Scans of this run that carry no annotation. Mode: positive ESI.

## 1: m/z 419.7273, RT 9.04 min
HIGH (30-100%): 70.0644
MID (10-30%): 155.0816, 230.1136
LOW (0-10%): 71.0679, 86.0956, 120.0808, 127.0859, 133.0602, 183.1488, 213.0876, 217.1338, 245.1293, 337.2232

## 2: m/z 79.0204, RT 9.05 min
HIGH (30-100%): 63.9973, 79.0205
MID (10-30%): 46.9940, 61.0097
LOW (0-10%): 48.9736, 62.0180, 62.9891

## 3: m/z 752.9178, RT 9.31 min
HIGH (30-100%): 215.1387
MID (10-30%): 70.0643, 216.1429, 226.1183, 229.1555, 340.1615, 653.3595
LOW (0-10%): 86.0961, 101.0705, 115.0868, 126.0552, 127.0868, 155.0815, 173.1283, 183.1485, 198.1234, 211.1445, 230.1135, 294.1811, 316.1876, 453.2451, 530.2979, 635.3474, 643.8573, 645.8517, 654.3612, 743.9119, 744.4079

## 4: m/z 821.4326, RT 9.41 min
HIGH (30-100%): 70.0643, 169.1335, 215.1393, 272.1612
MID (10-30%): 437.2030, 550.2859, 607.3053
LOW (0-10%): 84.0438, 86.0959, 127.0865, 155.0823, 170.1378, 195.0771, 197.1287, 216.1424, 273.1634, 338.1350, 367.2353, 385.2464, 409.2080, 438.2075, 551.2896, 581.3643, 582.3652, 608.3082

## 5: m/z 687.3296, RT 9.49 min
HIGH (30-100%): 70.0645, 229.1546
MID (10-30%): 212.1027, 217.0822, 230.1578
LOW (0-10%): 86.0960, 120.0808, 167.0816, 185.0922, 189.0866, 288.1190, 440.2505, 535.2642, 678.8167, 679.3181, 679.8192, 687.3290

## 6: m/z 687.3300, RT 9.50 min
HIGH (30-100%): 70.0644, 229.1546
MID (10-30%): 217.0820, 678.8190
LOW (0-10%): 86.0955, 120.0809, 157.0972, 167.0814, 171.0761, 185.0920, 189.0867, 207.1125, 212.1028, 230.1585, 288.1198, 440.2510, 679.3204, 679.8202, 687.3309

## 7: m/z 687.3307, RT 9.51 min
HIGH (30-100%): 70.0642, 229.1543
MID (10-30%): 217.0821, 230.1578, 678.8176
LOW (0-10%): 86.0958, 120.0808, 157.0974, 167.0813, 171.0757, 185.0923, 189.0871, 207.1128, 212.1025, 288.1191, 440.2517, 535.2630, 679.3187, 687.3312

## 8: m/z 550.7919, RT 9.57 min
HIGH (30-100%): 70.0644, 230.1137
MID (10-30%): 136.0756, 231.1168, 235.1438
LOW (0-10%): 72.0799, 127.0868, 133.0607, 155.0813, 183.1489, 213.0871, 217.1334, 245.1291, 263.1391, 337.2245, 365.2198

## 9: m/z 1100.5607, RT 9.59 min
HIGH (30-100%): 70.0643, 136.0756, 155.0814, 183.1490, 217.1335, 230.1137
MID (10-30%): 120.0810, 127.0864, 235.1438, 240.1701, 245.1288, 252.1350, 594.3243, 838.4380, 1100.5594
LOW (0-10%): 72.0799, 137.0788, 156.0848, 184.1522, 213.0870, 218.1363, 263.1391, 337.2233, 365.2191, 595.3281, 839.4433, 871.4611, 872.4671

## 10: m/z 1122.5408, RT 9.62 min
HIGH (30-100%): 865.4476, 1122.5414
MID (10-30%): 70.0641, 359.2056, 501.2461, 527.2939, 603.3264, 655.3182, 656.3209, 866.4507
LOW (0-10%): 71.0671, 136.0739, 155.0835, 360.2091, 484.2536, 501.2735, 502.2608, 528.2981, 598.2975, 601.3040, 604.3267, 616.3007, 743.3879, 746.3796, 771.4120, 912.4636, 1033.5314, 1105.5110

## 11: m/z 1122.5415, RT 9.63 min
HIGH (30-100%): 501.2472, 865.4462, 1122.5403
MID (10-30%): 70.0644, 359.2056, 502.2619, 527.2954, 603.3251, 655.3201, 656.3196, 743.3817, 866.4504
LOW (0-10%): 86.0949, 155.0815, 245.1293, 357.1883, 414.2127, 430.2409, 501.2767, 503.2652, 572.3196, 598.2983, 604.3222, 769.3923, 771.4052, 798.3785, 1033.5344, 1034.5350

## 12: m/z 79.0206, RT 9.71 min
HIGH (30-100%): 63.9972, 79.0207
MID (10-30%): 46.9938, 61.0100, 62.9893
LOW (0-10%): 48.9735, 62.0174

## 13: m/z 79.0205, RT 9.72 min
HIGH (30-100%): 63.9971, 79.0211
MID (10-30%): 46.9939, 48.9731, 61.0096, 62.0182, 62.9895
LOW (0-10%): 60.4798

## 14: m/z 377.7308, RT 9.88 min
HIGH (30-100%): 70.0643
MID (10-30%): 197.1282, 296.1972
LOW (0-10%): 72.0801, 86.0967, 116.0714, 138.1277, 169.1353, 171.1468

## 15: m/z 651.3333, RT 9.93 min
HIGH (30-100%): 70.0642, 212.1024, 229.1548
MID (10-30%): 86.0957, 440.2508
LOW (0-10%): 71.0684, 72.0796, 84.0447, 99.0074, 116.0714, 120.0804, 125.0706, 136.0750, 167.0829, 183.1495, 184.1025, 213.1055, 217.1322, 230.1129, 230.1572, 239.1393, 309.1490

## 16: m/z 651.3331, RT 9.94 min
HIGH (30-100%): 70.0644, 212.1031, 229.1546
MID (10-30%): 86.0955, 167.0815, 309.1436
LOW (0-10%): 71.0672, 72.0803, 110.0254, 116.0344, 120.0820, 125.0728, 127.0882, 131.0665, 136.0773, 183.1497, 184.0984, 184.1069, 195.0763, 211.1435, 213.1053, 230.1127, 230.1577, 244.1276, 423.2218, 440.2525

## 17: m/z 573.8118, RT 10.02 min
HIGH (30-100%): 70.0644, 72.0800, 171.1491, 474.7435, 475.2461
MID (10-30%): 199.1446, 475.7480
LOW (0-10%): 73.0834, 86.0956, 98.0596, 118.0858, 120.0810, 126.0548, 172.1529, 199.1077, 217.1339, 245.1271, 425.2122, 426.2182, 426.7196, 476.2496, 480.2581

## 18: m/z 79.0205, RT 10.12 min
HIGH (30-100%): 63.9968, 79.0203
MID (10-30%): 46.9944, 61.0098
LOW (0-10%): 62.0181, 62.9895

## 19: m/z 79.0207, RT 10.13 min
HIGH (30-100%): 63.9969, 79.0208
MID (10-30%): 48.9729, 61.0100
LOW (0-10%): 46.9937, 62.0178, 76.9996

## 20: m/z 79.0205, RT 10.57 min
HIGH (30-100%): 63.9971, 79.0205
MID (10-30%): 61.0098
LOW (0-10%): 48.9724, 62.0181

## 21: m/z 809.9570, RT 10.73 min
HIGH (30-100%): 70.0649, 263.1395, 360.1922
MID (10-30%): 200.1403, 361.1948
LOW (0-10%): 71.0675, 72.0800, 86.0960, 167.1182, 169.1332, 183.1506, 195.1110, 197.1283, 215.1394, 228.1364, 264.1407, 308.1945, 391.2315, 409.2445, 509.3049, 516.8050, 519.2927, 620.3356, 630.8736, 631.3718, 638.3471, 678.8970, 809.9556

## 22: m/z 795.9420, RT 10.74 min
HIGH (30-100%): 70.0644, 86.0966, 215.1383, 688.8809, 739.4017, 786.9268
MID (10-30%): 101.0724, 106.0487, 110.0731, 140.0690, 155.0806, 183.1497, 211.1430, 217.1342, 227.1382, 229.1558, 230.1165, 244.1234, 245.1113, 308.1998, 309.2004, 325.1850, 327.2128, 572.3472, 666.8681, 689.8947, 718.3925, 728.4102

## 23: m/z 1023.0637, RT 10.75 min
HIGH (30-100%): 263.1386, 360.1918
MID (10-30%): 70.0662, 340.1591, 361.1954, 653.3596, 654.3675, 1023.0633
LOW (0-10%): 86.0981, 101.0711, 169.1331, 226.1201, 229.1553, 453.2488, 537.3079, 541.2999, 555.3148, 611.3613, 620.3418, 638.3542, 655.3661, 683.4016, 760.2795, 764.9324, 791.1230, 843.4727, 933.5388, 955.9461

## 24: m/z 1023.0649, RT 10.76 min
HIGH (30-100%): 360.1922
MID (10-30%): 70.0641, 263.1390, 340.1614, 361.1957, 653.3594, 654.3562, 1023.0661
LOW (0-10%): 86.0949, 120.0847, 169.1327, 173.1282, 195.1119, 197.1298, 226.1198, 264.1447, 453.2503, 522.2648, 611.3636, 638.3438, 769.3365, 852.4797, 930.3391, 933.5304, 939.9891, 960.5388, 1004.6024, 1021.5474

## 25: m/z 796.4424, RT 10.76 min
HIGH (30-100%): 70.0644, 211.1434, 215.1383
MID (10-30%): 69.0709, 84.0433, 86.0956, 126.0559, 136.0808, 141.1036, 155.0826, 183.1486, 200.1407, 217.1349, 229.1563, 230.1105, 326.2064, 451.1977, 630.8704, 666.8521, 667.3544, 688.8696, 696.8293, 722.3829, 739.4131, 740.4067, 786.9352, 787.9402, 790.0759

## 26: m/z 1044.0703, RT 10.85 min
HIGH (30-100%): 245.1132, 827.4204, 1044.0674
MID (10-30%): 70.0638, 342.1788, 583.3219, 828.4242
LOW (0-10%): 72.0800, 148.0613, 195.1125, 200.1385, 228.1337, 230.1133, 246.1171, 308.1969, 427.2687, 455.2624, 486.2670, 537.3062, 584.3268, 638.3480, 865.4616, 921.5205, 922.0164, 933.5272, 934.5273, 1032.5966, 1042.5574

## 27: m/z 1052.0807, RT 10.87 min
HIGH (30-100%): 70.0639, 245.1132, 583.3223, 827.4196, 1043.5720, 1044.0691, 1044.5708
MID (10-30%): 148.0599, 200.1375, 246.1158, 427.2709, 455.2641, 472.2932, 537.3049, 620.3362, 638.3489, 828.4273, 921.5212, 941.0001, 1032.5952, 1045.0707, 1045.5752
LOW (0-10%): 181.1012, 195.1115, 226.1544, 409.2464, 829.4335, 941.4981

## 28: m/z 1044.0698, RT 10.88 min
HIGH (30-100%): 245.1132, 1044.0714
MID (10-30%): 246.1177, 583.3228, 827.4229, 828.4266
LOW (0-10%): 70.0646, 120.0810, 148.0611, 195.1122, 200.1394, 209.0931, 228.1351, 308.1956, 342.1807, 355.1612, 373.1728, 455.2652, 486.2740, 537.3027, 584.3257, 638.3486, 834.4711, 865.4720, 921.5239, 922.0226, 933.5315, 1032.5929

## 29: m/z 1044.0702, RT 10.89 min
HIGH (30-100%): 245.1130, 827.4236, 1044.0726
MID (10-30%): 246.1164, 583.3241
LOW (0-10%): 70.0649, 148.0607, 200.1391, 308.1980, 342.1805, 355.1615, 358.2138, 409.2437, 427.2698, 455.2646, 472.2927, 486.2709, 537.3035, 584.3259, 620.3373, 638.3495, 828.4249, 834.4623, 921.5214, 922.0217, 933.5271, 934.5389, 1032.5934

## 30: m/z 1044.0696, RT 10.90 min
HIGH (30-100%): 245.1135, 827.4239, 1044.0713
MID (10-30%): 70.0642, 246.1177, 583.3229, 828.4252
LOW (0-10%): 120.0807, 148.0590, 181.0972, 200.1392, 228.1328, 342.1823, 355.1611, 373.1721, 409.2458, 427.2718, 455.2656, 472.2917, 584.3229, 638.3499, 639.3540, 834.4636, 921.5222, 922.0209, 933.5284, 934.5395, 1032.5920

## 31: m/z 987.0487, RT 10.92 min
HIGH (30-100%): 245.1129, 987.0493
MID (10-30%): 70.0646, 246.1173, 583.3245, 827.4259, 864.4995, 865.0084
LOW (0-10%): 72.0805, 120.0799, 181.0967, 209.0927, 211.1443, 217.1334, 342.1819, 373.1736, 455.2637, 472.2871, 486.2654, 584.3277, 620.3444, 638.3482, 650.3870, 751.4289, 800.9760, 828.4259, 829.4270, 947.5480

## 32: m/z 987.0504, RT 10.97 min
HIGH (30-100%): 245.1133, 987.0517
MID (10-30%): 70.0643, 246.1163, 827.4232, 864.5026
LOW (0-10%): 72.0807, 120.0807, 148.0612, 181.0974, 211.1441, 217.1342, 342.1816, 355.1611, 427.2711, 455.2675, 537.3040, 583.3239, 584.3270, 620.3391, 638.3500, 751.4350, 828.4255, 865.0008, 865.5037

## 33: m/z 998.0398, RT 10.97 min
HIGH (30-100%): 998.0381
MID (10-30%): 70.0648, 245.1130
LOW (0-10%): 86.0957, 126.0547, 148.0580, 183.1486, 195.1115, 211.1440, 217.1322, 229.1527, 246.1174, 308.1966, 312.1898, 342.1821, 576.3268, 576.8224, 639.3517, 746.2491, 763.4409, 819.9503, 827.4208, 849.4081, 866.0062, 941.0026, 987.5527, 988.0624, 988.5444

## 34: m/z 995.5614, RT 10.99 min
HIGH (30-100%): 70.0643, 245.1132, 827.4246, 986.5496, 987.0494, 987.5528
MID (10-30%): 86.0954, 101.0702, 183.1480, 211.1431, 246.1162, 342.1835, 409.2429, 427.2695, 455.2663, 583.3218, 584.3245, 751.4329, 828.4295, 864.4976, 988.0530
LOW (0-10%): 355.1627, 472.2910, 638.3459, 864.9995, 865.5023, 947.5450, 988.5509

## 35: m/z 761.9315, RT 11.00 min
HIGH (30-100%): 70.0643, 147.0771, 155.0810, 244.1299, 245.1306
MID (10-30%): 72.0796, 86.0957, 127.0863, 136.0759, 183.1486, 217.1320, 226.1194, 229.1528, 252.1327, 466.8047, 661.8437
LOW (0-10%): 84.0463, 87.0982, 169.1323, 197.1277, 198.1219, 263.1371, 324.1714, 337.2228, 383.2297, 647.3393, 661.3379, 732.3780

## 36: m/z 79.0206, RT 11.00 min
HIGH (30-100%): 63.9971, 79.0203
MID (10-30%): 61.0103
LOW (0-10%): 46.9934, 48.9737, 62.0176, 62.9894, 65.4787

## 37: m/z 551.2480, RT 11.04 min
HIGH (30-100%): 70.0648, 533.2363, 551.2462
MID (10-30%): 72.0801, 251.1352, 438.1655, 534.2385
LOW (0-10%): 68.0489, 84.0441, 86.0955, 89.0593, 91.0552, 98.0614, 102.0578, 110.0710, 116.0712, 120.0841, 130.0676, 155.0833, 169.1347, 216.1356, 227.1189, 229.0820, 255.1147, 299.1165, 323.0962, 420.1516, 536.2566

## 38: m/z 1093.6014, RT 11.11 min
HIGH (30-100%): 344.1825, 583.3241, 926.4917, 1093.6029
MID (10-30%): 70.0647, 72.0792, 126.0547, 199.1081, 227.1030, 229.1173, 245.1126, 345.1857, 454.2310, 455.2619, 472.2506, 472.2911, 486.2743, 584.3317, 638.3521, 865.4691, 927.4903, 1025.5325, 1032.5994
LOW (0-10%): 200.1090, 247.1265, 342.1794, 639.3463, 928.4974

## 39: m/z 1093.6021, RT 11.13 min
HIGH (30-100%): 344.1824, 926.4875, 1093.6027
MID (10-30%): 227.1029, 583.3250, 638.3497, 927.4860
LOW (0-10%): 70.0641, 86.0956, 200.1409, 230.1161, 245.1104, 308.1982, 342.1805, 345.1847, 454.2267, 455.2652, 472.2355, 472.2906, 486.2691, 555.3260, 556.3321, 584.3259, 639.3535, 928.4937, 933.5275, 1032.5900, 1033.5916

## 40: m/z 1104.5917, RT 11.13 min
HIGH (30-100%): 1104.5918
MID (10-30%): 228.1351, 344.1828, 345.1844, 818.9574, 990.5287, 991.0342
LOW (0-10%): 70.0638, 86.0945, 183.1484, 200.1411, 227.1045, 308.1975, 356.1600, 410.2426, 411.2228, 455.2609, 576.3027, 583.3212, 698.8788, 740.9279, 755.9213, 926.4907, 991.5275, 992.5544, 1094.0980, 1094.5966, 1095.1086

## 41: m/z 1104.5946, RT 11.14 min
HIGH (30-100%): 1104.5924
MID (10-30%): 344.1822, 990.5333, 991.0347, 991.5358, 992.0330, 1094.6050
LOW (0-10%): 86.0955, 87.0997, 126.0544, 195.1146, 199.1077, 200.1403, 227.1012, 228.1359, 308.1994, 541.2998, 584.3257, 755.4229, 818.9469, 819.4557, 926.4858, 932.9976, 948.4748, 949.4683, 982.0300, 1094.1068, 1095.1097

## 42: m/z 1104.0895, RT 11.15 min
HIGH (30-100%): 344.1821, 1104.0898
MID (10-30%): 200.1391, 227.1031, 345.1832, 638.3501, 819.4523, 990.5273, 991.0290, 991.5345, 1093.5968, 1094.1030, 1094.6057
LOW (0-10%): 229.1201, 308.1984, 342.1796, 343.1824, 523.2859, 583.3232, 640.3558, 649.8439, 818.9503, 926.4862, 927.4938, 928.4935, 941.5079, 992.5285, 1095.1101

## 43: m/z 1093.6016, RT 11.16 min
HIGH (30-100%): 227.1021, 344.1811, 583.3220, 926.4859, 927.4894, 1093.6008
MID (10-30%): 70.0648, 199.1070, 200.1382, 229.1179, 247.1302, 308.1969, 342.1807, 345.1832, 455.2644, 472.2432, 472.2925, 584.3263, 638.3480, 928.4905, 933.5269, 1032.5953, 1033.6013
LOW (0-10%): 228.1337, 454.2298, 537.3030, 639.3512, 865.4662

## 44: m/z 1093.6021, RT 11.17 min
HIGH (30-100%): 344.1820, 1093.6034
MID (10-30%): 227.1022, 583.3229, 926.4866, 927.4907
LOW (0-10%): 70.0643, 199.1067, 200.1403, 228.1352, 229.1175, 247.1276, 308.1959, 342.1801, 345.1838, 409.2470, 454.2269, 455.2654, 472.2390, 472.2924, 486.2706, 584.3261, 620.3411, 638.3503, 928.4916, 933.5294, 1032.5929, 1033.5953

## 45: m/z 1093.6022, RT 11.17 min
HIGH (30-100%): 344.1817, 1093.6053
MID (10-30%): 227.1031, 583.3243, 926.4868, 927.4888
LOW (0-10%): 70.0647, 199.1072, 200.1389, 228.1332, 229.1196, 308.1945, 342.1809, 345.1860, 409.2439, 454.2318, 455.2657, 537.3038, 555.3260, 584.3262, 620.3381, 638.3526, 834.4648, 928.4951, 933.5311, 934.5297, 1032.5985, 1033.5929

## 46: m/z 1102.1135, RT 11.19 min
HIGH (30-100%): 227.1037, 344.1821, 583.3232, 926.4868, 927.4927, 990.5306, 1093.0999, 1093.6029, 1094.1052, 1094.6025
MID (10-30%): 199.1126, 200.1426, 228.1350, 229.1187, 245.1132, 308.1984, 342.1801, 454.2332, 537.3026, 555.3251, 638.3485, 639.3550, 818.9507, 819.4748, 933.5243, 991.0260, 1032.5927, 1033.5963

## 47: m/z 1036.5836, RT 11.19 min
HIGH (30-100%): 344.1818, 1036.5837
MID (10-30%): 70.0640, 101.0724, 199.1088, 227.1017, 345.1858, 346.1836, 409.2472, 455.2684, 472.2903, 583.3226, 638.3521, 751.4319, 926.4874, 927.4930
LOW (0-10%): 195.1132, 197.1292, 245.1118, 245.1314, 427.2725, 472.2392, 584.3243, 620.3381, 864.9959, 928.4949, 947.5464, 1027.5812

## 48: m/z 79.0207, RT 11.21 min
HIGH (30-100%): 63.9974, 79.0209
MID (10-30%): 46.9942, 62.0175
LOW (0-10%): 48.9726, 61.0099, 62.9886

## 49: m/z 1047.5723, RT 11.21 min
HIGH (30-100%): 1047.5737
MID (10-30%): 70.0642, 344.1786
LOW (0-10%): 86.0964, 155.0792, 183.1486, 197.1295, 199.1073, 227.1044, 245.1102, 308.1940, 309.1991, 337.2273, 339.1844, 345.1818, 535.3026, 633.3710, 639.3475, 809.9446, 850.4074, 862.8102, 926.4869, 927.4950, 948.4685, 949.4821, 992.0400, 1037.5906, 1038.0767

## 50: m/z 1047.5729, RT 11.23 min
HIGH (30-100%): 1047.5757
MID (10-30%): 211.1437, 1037.5851
LOW (0-10%): 70.0643, 84.0436, 86.0962, 126.0563, 183.1509, 199.1072, 227.1020, 229.1189, 230.1158, 245.1326, 247.1180, 308.1591, 308.1966, 344.1823, 410.2463, 638.3502, 706.3994, 755.4223, 818.9537, 990.5397, 991.0270, 992.0405, 1037.0868, 1038.0962, 1045.5657

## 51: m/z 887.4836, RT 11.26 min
HIGH (30-100%): 70.0642, 227.1013, 848.4749, 885.8047
MID (10-30%): 86.0976, 120.0831, 184.1106, 195.1147, 196.1162, 199.1066, 212.1047, 217.1315, 226.1192, 244.1286, 245.1168, 245.1351, 247.1340, 325.1883, 344.1820, 365.2235, 455.2657, 620.3759, 653.3680, 693.3839, 767.6819, 827.4343, 849.4708, 887.4783

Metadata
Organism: Pseudomonas aeruginosa
Mass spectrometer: timsTOF Pro
Sample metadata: medium: LB medium; extract: methanol; method: reversed-phase C18 LC-MS, ESI positive, timsTOF Pro; material: bacterial cell pellet; strain: isolate F2166; time: grown to OD600 about 2
Project: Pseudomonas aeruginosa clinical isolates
